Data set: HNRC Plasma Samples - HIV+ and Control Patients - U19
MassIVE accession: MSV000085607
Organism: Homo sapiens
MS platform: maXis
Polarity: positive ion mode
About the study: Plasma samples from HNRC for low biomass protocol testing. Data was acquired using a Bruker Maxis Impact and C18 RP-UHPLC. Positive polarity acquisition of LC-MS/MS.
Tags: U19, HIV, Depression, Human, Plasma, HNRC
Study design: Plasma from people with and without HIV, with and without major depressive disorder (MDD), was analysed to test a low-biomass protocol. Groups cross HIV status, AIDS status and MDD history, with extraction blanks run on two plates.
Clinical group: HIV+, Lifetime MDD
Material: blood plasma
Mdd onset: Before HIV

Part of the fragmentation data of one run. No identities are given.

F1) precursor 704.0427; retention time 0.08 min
+++ (>20%):
644.011
++ (5-20%):
602.028,645.014
+ (<5%):
85.085,622.024,646.004

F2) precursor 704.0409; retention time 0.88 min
+++ (>20%):
644.009
++ (5-20%):
84.081,602.031,645.007
+ (<5%):
622.034

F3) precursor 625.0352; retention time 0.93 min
+++ (>20%):
622.029
++ (5-20%):
477.989,540.006,623.032
+ (<5%):
393.971,455.988,475.994,558.016

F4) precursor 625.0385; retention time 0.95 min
+++ (>20%):
622.029,623.032
++ (5-20%):
540.006
+ (<5%):
393.971,455.988,475.994,477.991,558.016

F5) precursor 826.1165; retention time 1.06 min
+++ (>20%):
188.071,622.029
++ (5-20%):
205.099,623.029
+ (<5%):
189.075

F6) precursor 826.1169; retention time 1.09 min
+++ (>20%):
188.071,622.029
++ (5-20%):
205.098,623.036
+ (<5%):
189.074,621.941,624.040

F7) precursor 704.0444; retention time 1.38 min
+++ (>20%):
602.023,644.010
++ (5-20%):
622.022,645.006

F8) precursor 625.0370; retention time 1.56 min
+++ (>20%):
622.029
++ (5-20%):
540.006,623.032
+ (<5%):
393.972,413.977,455.988,475.994,477.991,558.018

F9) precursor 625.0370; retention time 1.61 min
+++ (>20%):
622.029
++ (5-20%):
540.006,623.032
+ (<5%):
393.971,455.988,475.995,477.991,558.018

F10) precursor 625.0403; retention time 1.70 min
+++ (>20%):
622.028
++ (5-20%):
540.006,623.031
+ (<5%):
393.970,455.988,475.994,477.990,558.016

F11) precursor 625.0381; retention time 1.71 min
+++ (>20%):
622.029,623.032
++ (5-20%):
540.006
+ (<5%):
393.972,455.987,475.994,477.990,558.015

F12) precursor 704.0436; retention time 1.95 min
+++ (>20%):
644.010
++ (5-20%):
84.081,582.023,602.032,622.035,645.014,646.024,685.987

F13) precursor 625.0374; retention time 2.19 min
+++ (>20%):
622.029
++ (5-20%):
540.006,623.032
+ (<5%):
393.971,455.989,475.995,477.990,558.016

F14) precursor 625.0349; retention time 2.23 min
+++ (>20%):
622.029
++ (5-20%):
540.007,623.032
+ (<5%):
393.972,475.994,477.990,558.017

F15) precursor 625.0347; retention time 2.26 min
+++ (>20%):
622.029
++ (5-20%):
540.006,623.032
+ (<5%):
393.972,455.988,475.995,477.990,558.018

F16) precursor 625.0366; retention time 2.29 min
+++ (>20%):
622.029,623.032
++ (5-20%):
477.990,540.007
+ (<5%):
393.972,455.988,475.995,558.018

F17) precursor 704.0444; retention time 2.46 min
+++ (>20%):
644.012
++ (5-20%):
582.017,602.026,622.018,645.014,646.008
+ (<5%):
593.174

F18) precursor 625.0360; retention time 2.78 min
+++ (>20%):
622.029
++ (5-20%):
540.007,623.032
+ (<5%):
393.973,455.988,475.995,477.990,558.017

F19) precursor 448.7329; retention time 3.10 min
+++ (>20%):
225.099,296.137,409.223
++ (5-20%):
84.046,86.098,108.059,110.071,129.068,133.061,150.021,166.061,188.068,197.103,208.073,209.108,213.051,226.101,230.082,232.121,278.125,297.138,325.022,336.138,381.224,410.222,426.243

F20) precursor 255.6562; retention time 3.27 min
+++ (>20%):
110.072,178.134,223.156
++ (5-20%):
83.061,86.098,95.062,111.074,138.066,179.139,233.141,251.151
+ (<5%):
90.056,93.046,121.040,153.105,180.115,205.146,206.128,224.159,245.139,252.153

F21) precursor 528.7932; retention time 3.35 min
+++ (>20%):
187.145,364.214,364.717,528.792
++ (5-20%):
86.097,175.120,215.115,227.104,345.227,355.701,365.221,366.178,383.207
+ (<5%):
112.087,142.123,143.118,158.094,185.092,188.146,197.126,199.108,201.122,215.139,229.121,232.141,251.167,286.159,315.683,343.205,346.226,355.209,356.207,367.178,467.267,484.293,506.785

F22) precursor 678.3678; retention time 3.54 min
+++ (>20%):
173.129,201.125,642.356
++ (5-20%):
101.073,174.133,175.120,240.136,258.145,304.162,327.167,339.204,345.177,432.219,440.250,511.287,625.332,643.362
+ (<5%):
74.062,86.097,128.107,155.119,157.100,158.093,183.149,202.127,226.119,257.123,258.110,300.155,329.183,422.238,430.268,441.255,458.259,568.301,622.032

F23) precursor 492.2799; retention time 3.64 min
+++ (>20%):
70.066,157.134,175.120,183.149,274.188
++ (5-20%):
86.096,158.093,184.153,185.128,187.109,201.088,211.145,245.078,257.163,275.190,282.181,316.115,389.212,400.219,429.200
+ (<5%):
72.082,112.089,115.085,116.072,141.102,142.095,158.135,169.098,173.090,212.150,217.082,227.065,372.189,390.214,400.723,411.224

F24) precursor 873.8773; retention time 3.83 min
+++ (>20%):
156.078,240.135,497.198,527.268,674.338,873.875
++ (5-20%):
72.082,195.088,213.099,214.121,230.079,244.089,268.130,337.152,354.177,369.195,382.172,437.148,440.236,441.241,480.185,528.269,566.218,594.213,611.234,625.795,675.330,723.267,740.307,741.291,821.411,822.416,864.863,865.372,865.863,866.878

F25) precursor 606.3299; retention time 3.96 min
+++ (>20%):
110.072,166.061,251.152,279.134
++ (5-20%):
86.098,129.102,133.091,173.132,175.117,177.115,178.132,181.100,197.127,223.154,224.154,234.124,280.137,324.147,326.173,549.789,550.289,606.330
+ (<5%):
89.062,101.071,157.108,183.150,235.129,263.141,269.125,555.299

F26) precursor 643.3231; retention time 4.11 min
+++ (>20%):
173.129,201.123
++ (5-20%):
70.067,110.071,167.096,173.092,174.135,175.119,201.090,252.111,272.165,305.170,322.191,365.194,602.025
+ (<5%):
86.093,128.108,136.084,146.095,195.085,215.136,224.115,251.151,255.209,257.128,337.201,338.189,357.176,401.198,451.232,480.214,537.276,566.269,580.276

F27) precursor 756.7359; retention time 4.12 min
+++ (>20%):
173.129,201.123
++ (5-20%):
86.096,128.105,171.150,174.131,187.144,199.148,228.170,240.138,249.031,258.146,269.128,288.203,295.137,327.168,341.185,412.259,425.283,430.254,434.204,443.291,493.279,511.284,622.030,624.390
+ (<5%):
312.194,606.365,608.312

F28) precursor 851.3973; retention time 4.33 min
+++ (>20%):
187.143,212.104,215.139,344.184,345.186,457.267,471.188,585.262,585.766,682.278,813.318
++ (5-20%):
86.097,104.052,167.084,175.122,213.087,216.143,233.079,243.135,269.128,343.146,385.138,386.138,429.272,437.247,453.167,454.170,458.267,472.195,586.267,635.284,638.321,683.267,699.301,785.399,796.295

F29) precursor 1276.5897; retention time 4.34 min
+++ (>20%):
215.140,344.182,457.266,471.184,1047.959,1048.465,1048.965,1169.522,1170.524,1276.598
++ (5-20%):
175.120,187.147,197.136,243.133,269.124,345.187,356.157,429.270,439.258,458.268,472.186,524.289,638.329,785.396,812.411,926.407,927.429,957.436,1049.463,1105.008,1171.528
+ (<5%):
216.140,343.142,786.396,1049.958,1268.592

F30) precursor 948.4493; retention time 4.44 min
+++ (>20%):
242.113,333.065,818.396,818.895,819.391,819.895
++ (5-20%):
98.025,136.077,147.112,159.094,213.084,270.112,333.193,334.067,405.177,434.251,435.240,436.247,505.277,691.354,692.365,796.388,804.443,859.903,860.402,868.922,869.422,948.447
